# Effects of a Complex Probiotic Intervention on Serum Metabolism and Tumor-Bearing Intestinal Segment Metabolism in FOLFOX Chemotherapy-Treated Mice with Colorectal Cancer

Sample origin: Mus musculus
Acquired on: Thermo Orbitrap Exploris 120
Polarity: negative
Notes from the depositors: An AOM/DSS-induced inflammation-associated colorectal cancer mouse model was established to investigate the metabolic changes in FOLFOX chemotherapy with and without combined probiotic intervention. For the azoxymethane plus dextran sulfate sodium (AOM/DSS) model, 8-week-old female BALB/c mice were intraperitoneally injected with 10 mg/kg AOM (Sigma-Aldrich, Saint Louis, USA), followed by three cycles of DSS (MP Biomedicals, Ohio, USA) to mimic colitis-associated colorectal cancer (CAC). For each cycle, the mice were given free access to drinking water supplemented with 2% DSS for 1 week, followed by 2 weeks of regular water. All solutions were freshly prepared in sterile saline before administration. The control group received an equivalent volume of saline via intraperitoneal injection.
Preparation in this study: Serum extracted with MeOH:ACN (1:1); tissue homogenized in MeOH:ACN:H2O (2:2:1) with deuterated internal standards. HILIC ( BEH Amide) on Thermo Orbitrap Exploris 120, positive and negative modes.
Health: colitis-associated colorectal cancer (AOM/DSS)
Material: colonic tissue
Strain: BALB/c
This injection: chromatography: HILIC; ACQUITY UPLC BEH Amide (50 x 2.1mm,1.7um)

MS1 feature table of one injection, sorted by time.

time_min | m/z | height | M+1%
3.21 | 395.853 | 2.6e5 | -
3.22 | 321.082 | 1.3e6 | 12
3.22 | 135.023 | 4.2e5 | -
3.22 | 274.103 | 3.5e5 | -
3.22 | 165.040 | 3.2e5 | -
3.22 | 515.101 | 2.5e5 | -
3.22 | 196.001 | 2.2e5 | -
3.22 | 432.871 | 2.0e5 | -
3.22 | 230.012 | 1.7e5 | -
3.22 | 191.055 | 1.5e5 | -
3.23 | 572.858 | 2.2e5 | -
3.23 | 156.005 | 1.6e5 | -
3.23 | 161.056 | 1.5e5 | -
3.24 | 217.107 | 1.3e6 | 9
3.24 | 185.093 | 9.1e5 | -
3.24 | 474.882 | 3.1e5 | -
3.24 | 163.024 | 2.6e5 | -
3.24 | 136.964 | 2.0e5 | -
3.24 | 490.913 | 1.6e5 | -
3.24 | 251.022 | 1.5e5 | -
3.25 | 193.985 | 1.5e6 | -
3.25 | 128.035 | 1.4e6 | 6
3.25 | 294.028 | 1.2e6 | 11
3.25 | 162.939 | 7.3e5 | -
3.25 | 376.905 | 4.9e5 | 8
3.25 | 334.894 | 3.6e5 | -
3.25 | 246.013 | 2.2e5 | -
3.25 | 202.083 | 2.2e5 | -
3.25 | 231.123 | 1.9e5 | -
3.25 | 317.196 | 1.9e5 | -
3.25 | 392.936 | 1.8e5 | -
3.25 | 243.038 | 1.7e5 | -
3.25 | 318.863 | 1.7e5 | -
3.26 | 199.035 | 1.4e6 | -
3.26 | 245.139 | 9.7e5 | -
3.26 | 278.928 | 5.6e5 | -
3.26 | 236.918 | 2.6e5 | -
3.28 | 321.082 | 9.8e5 | -
3.28 | 415.230 | 5.8e5 | -
3.28 | 236.004 | 3.5e5 | -
3.28 | 226.035 | 3.2e5 | -
3.28 | 230.039 | 3.1e5 | -
3.29 | 190.015 | 1.6e6 | -
3.29 | 192.989 | 1.3e6 | -
3.29 | 254.014 | 1.2e6 | -
3.29 | 130.050 | 1.0e6 | -
3.29 | 262.954 | 6.8e5 | -
3.29 | 216.098 | 6.6e5 | -
3.29 | 360.988 | 5.1e5 | -
3.29 | 426.960 | 4.7e5 | -
3.29 | 165.019 | 3.9e5 | -
3.29 | 135.970 | 2.5e5 | -
3.29 | 278.985 | 2.1e5 | -
3.29 | 125.900 | 1.9e5 | -
3.29 | 220.944 | 1.7e5 | -
3.29 | 209.045 | 1.7e5 | -
3.30 | 590.965 | 4.4e5 | -
3.31 | 604.017 | 9.0e5 | -
3.31 | 161.056 | 6.5e5 | -
3.31 | 199.069 | 5.5e5 | -
3.31 | 327.045 | 4.2e5 | -
3.31 | 672.968 | 3.4e5 | -
3.31 | 88.036 | 3.2e5 | -
3.31 | 292.038 | 2.8e5 | -
3.31 | 134.047 | 2.2e5 | -
3.32 | 680.955 | 1.6e6 | -
3.32 | 762.958 | 1.5e6 | 20
3.32 | 252.045 | 1.5e6 | -
3.32 | 627.973 | 1.5e6 | -
3.32 | 175.072 | 1.4e6 | -
3.32 | 668.975 | 1.4e6 | -
3.32 | 586.972 | 1.3e6 | 11
3.32 | 615.992 | 1.3e6 | -
3.32 | 844.960 | 1.2e6 | -
3.32 | 696.987 | 1.1e6 | 57
3.32 | 709.977 | 1.0e6 | -
3.32 | 647.970 | 9.3e5 | -
3.32 | 545.970 | 9.1e5 | -
3.32 | 721.956 | 9.0e5 | -
3.32 | 580.056 | 8.8e5 | -
3.32 | 639.954 | 8.6e5 | -
3.32 | 606.968 | 8.5e5 | -
3.32 | 594.987 | 8.4e5 | -
3.32 | 778.990 | 8.2e5 | -
3.32 | 402.998 | 7.5e5 | -
3.32 | 750.978 | 7.0e5 | -
3.32 | 553.985 | 6.4e5 | -
3.32 | 688.972 | 6.1e5 | -
3.32 | 662.059 | 5.7e5 | -
3.32 | 485.001 | 5.5e5 | -
3.32 | 803.958 | 5.1e5 | -
3.32 | 320.996 | 4.8e5 | -
3.32 | 815.940 | 4.7e5 | -
3.32 | 1008.968 | 4.6e5 | -
3.32 | 635.989 | 4.6e5 | -
3.32 | 791.980 | 4.6e5 | -
3.32 | 575.493 | 3.9e5 | -
3.32 | 868.923 | 3.8e5 | -
3.32 | 733.938 | 3.7e5 | -
3.32 | 802.951 | 3.6e5 | -
